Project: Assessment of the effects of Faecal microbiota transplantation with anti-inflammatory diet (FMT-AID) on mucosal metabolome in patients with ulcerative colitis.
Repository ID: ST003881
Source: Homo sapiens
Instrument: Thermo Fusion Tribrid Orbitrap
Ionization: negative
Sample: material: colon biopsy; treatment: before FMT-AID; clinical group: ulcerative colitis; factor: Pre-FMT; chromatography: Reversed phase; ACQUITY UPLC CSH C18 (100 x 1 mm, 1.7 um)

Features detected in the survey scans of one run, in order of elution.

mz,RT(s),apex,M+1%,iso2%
158.9254,66,6.8e4,-,-
245.8105,66,6.4e4,-,-
273.8240,66,6.0e4,-,-
513.0042,66,5.8e4,-,-
442.1213,66,4.6e4,-,-
178.9403,66,4.3e4,-,-
257.0072,66,4.0e4,-,-
207.0144,66,4.0e4,-,-
599.0200,66,3.8e4,-,-
269.8800,66,3.7e4,-,-
565.1297,66,3.4e4,-,-
606.8739,66,3.0e4,-,-
134.9503,66,2.9e4,-,-
192.9700,66,2.8e4,-,-
468.9929,66,2.7e4,-,-
359.0043,67,2.7e5,-,-
574.9365,67,2.1e5,-,-
156.8657,67,2.0e5,-,-
552.9544,67,1.9e5,-,-
151.8741,67,1.5e5,-,-
133.0165,67,1.1e5,-,-
381.8123,67,1.0e5,-,-
350.9507,67,9.4e4,-,-
415.0268,67,9.4e4,-,-
197.8944,67,8.6e4,-,-
364.9452,67,7.5e4,-,-
363.0341,67,7.5e4,-,-
431.0368,67,7.1e4,-,-
170.8480,67,5.9e4,-,-
289.0185,67,5.9e4,-,-
417.0215,67,5.6e4,-,-
401.0311,67,5.0e4,-,-
434.0714,67,4.6e4,-,-
496.0041,67,4.5e4,-,-
194.9417,67,4.3e4,-,-
172.8447,67,4.2e4,-,-
158.8629,67,4.0e4,-,-
510.8602,67,3.9e4,-,-
223.8996,67,3.9e4,-,-
647.0413,67,3.7e4,-,-
414.0817,67,3.5e4,-,-
178.8337,67,3.2e4,-,-
505.0740,67,3.2e4,-,-
321.0235,67,3.0e4,-,-
231.0281,67,2.9e4,-,-
526.9984,67,2.6e4,-,-
489.0426,69,2.6e5,13,-
199.0009,69,1.4e5,-,-
297.0150,69,1.2e5,-,-
232.9397,69,9.9e4,-,-
116.0353,69,9.6e4,-,-
736.9902,69,7.1e4,-,-
615.9767,69,6.3e4,-,-
154.9750,69,6.2e4,-,-
146.9966,69,5.0e4,-,-
476.0820,69,5.0e4,-,-
389.9540,69,4.1e4,-,-
407.9647,69,3.7e4,-,-
396.8883,69,3.3e4,-,-
506.9699,69,3.0e4,-,-
113.9262,69,2.7e4,-,-
429.0213,71,2.1e5,-,-
560.0800,71,1.8e5,16,-
517.9994,71,1.6e5,-,-
639.0128,71,1.3e5,-,-
316.7076,71,1.3e5,-,-
680.0533,71,1.0e5,-,-
211.0012,71,1.0e5,-,-
456.0671,71,9.8e4,-,-
438.9822,71,6.7e4,-,-
273.0387,71,5.6e4,-,-
268.9836,71,5.0e4,-,-
392.0068,71,4.6e4,-,-
404.0273,71,4.3e4,-,-
459.0319,71,2.6e4,-,-
612.0860,71,2.5e4,-,-
259.0293,73,1.2e5,-,-
190.9730,73,8.6e4,-,-
286.8438,73,5.1e4,-,-
222.8422,73,4.5e4,-,-
442.0044,73,3.8e4,-,-
126.9801,73,3.7e4,-,-
539.9813,73,3.6e4,-,-
293.0453,73,3.2e4,-,-
171.0064,75,1.9e5,-,-
287.9583,75,1.9e5,-,-
199.9687,75,6.1e4,-,-
408.9929,75,4.5e4,-,-
327.0605,75,4.1e4,-,-
543.8655,75,3.8e4,-,-
421.0759,75,3.6e4,-,-
447.0321,75,3.2e4,-,-
605.8658,75,2.9e4,-,-
115.0208,76,2.8e5,-,-
125.0010,76,2.6e5,-,-
215.8864,76,2.1e5,-,-
161.0263,76,9.9e4,-,-
126.9981,76,7.6e4,-,-
208.9835,76,7.2e4,-,-
114.0244,76,7.1e4,-,-
456.9256,76,6.4e4,-,-
194.9873,76,4.9e4,-,-
298.9109,76,4.3e4,-,-
357.0399,76,4.2e4,-,-
261.0379,76,4.2e4,-,-
306.9397,76,4.1e4,-,-
383.8095,76,3.9e4,-,-
359.9485,76,3.9e4,-,-
217.8832,76,3.8e4,-,-
349.0549,76,3.7e4,-,-
447.8855,76,3.6e4,-,-
224.8395,76,3.2e4,-,-
148.9801,76,3.0e4,-,-
171.9469,76,2.7e4,-,-
328.9218,76,2.7e4,-,-
558.9413,76,2.5e4,-,-
302.0538,76,2.4e4,-,-
208.9623,78,2.0e5,-,-
195.8060,78,1.8e5,-,-
444.0333,78,1.2e5,-,-
160.9410,78,1.0e5,-,-
146.9830,78,9.9e4,-,-
321.8091,78,8.8e4,-,-
194.9011,78,6.4e4,-,-
190.9517,78,5.3e4,-,-
138.9801,78,4.0e4,-,-
296.9968,78,3.9e4,-,-
460.9642,78,3.8e4,-,-
178.8842,78,3.4e4,-,-
507.8887,78,3.3e4,-,-
539.2847,78,3.0e4,-,-
288.8396,78,3.0e4,-,-
221.8345,80,2.5e5,-,-
156.9252,80,2.0e5,-,-
319.8119,80,1.3e5,-,-
164.8393,80,1.0e5,-,-
445.8885,80,9.0e4,-,-
138.8900,80,6.4e4,-,-
200.9331,80,5.8e4,-,-
347.9114,80,4.7e4,-,-
448.8965,80,4.3e4,-,-
159.9652,80,4.0e4,-,-
326.9804,80,3.6e4,-,-
226.8399,80,2.8e4,-,-
225.8288,80,2.6e4,-,-
450.8928,80,2.5e4,-,-
208.8669,80,2.5e4,-,-
342.0085,80,2.4e4,-,-
190.8619,80,2.4e4,-,-
316.8541,80,2.2e4,-,-
371.0157,82,1.7e5,-,-
223.8316,82,1.5e5,-,-
188.8661,82,8.8e4,-,-
153.8704,82,7.6e4,-,-
362.9758,82,5.8e4,-,-
136.9175,82,5.2e4,-,-
210.8087,82,5.0e4,-,-
213.8027,82,4.9e4,-,-
274.8875,82,3.7e4,-,-
208.8117,82,3.5e4,-,-
124.9913,82,3.3e4,-,-
262.7646,82,3.2e4,-,-
481.8651,82,2.8e4,-,-
110.9757,82,2.2e4,-,-
209.0665,82,1.9e4,-,-
211.8056,83,1.8e5,-,-
421.8618,83,1.4e5,-,-
541.0352,83,1.3e5,15,-
419.8649,83,1.3e5,-,-
175.8397,83,1.2e5,-,-
459.0684,83,9.3e4,-,-
443.0465,83,8.3e4,-,-
146.9619,83,7.6e4,-,-
525.0287,83,7.2e4,-,-
318.7048,83,6.9e4,-,-
314.7107,83,6.7e4,-,-
150.8884,83,5.6e4,-,-
134.8915,83,4.9e4,-,-
377.0593,83,4.5e4,-,-
134.8978,83,4.2e4,-,-
359.0487,83,4.2e4,-,-
230.9442,83,3.9e4,-,-
177.8368,83,3.5e4,-,-
388.9590,83,3.5e4,-,-
436.9409,83,3.3e4,-,-
457.0531,83,3.1e4,-,-
195.8238,83,3.1e4,-,-
320.7020,83,2.5e4,-,-
171.8319,83,2.5e4,-,-
310.9945,83,2.3e4,-,-
303.8169,83,2.0e4,-,-
153.8649,83,1.9e4,-,-
118.0509,83,1.9e4,-,-
195.8062,85,2.7e5,-,-
266.9467,85,1.8e5,-,-
264.9890,85,1.2e5,-,-
197.0320,85,7.5e4,-,-
286.9804,85,6.6e4,-,-
168.0182,85,5.9e4,-,-
224.8428,85,4.6e4,-,-
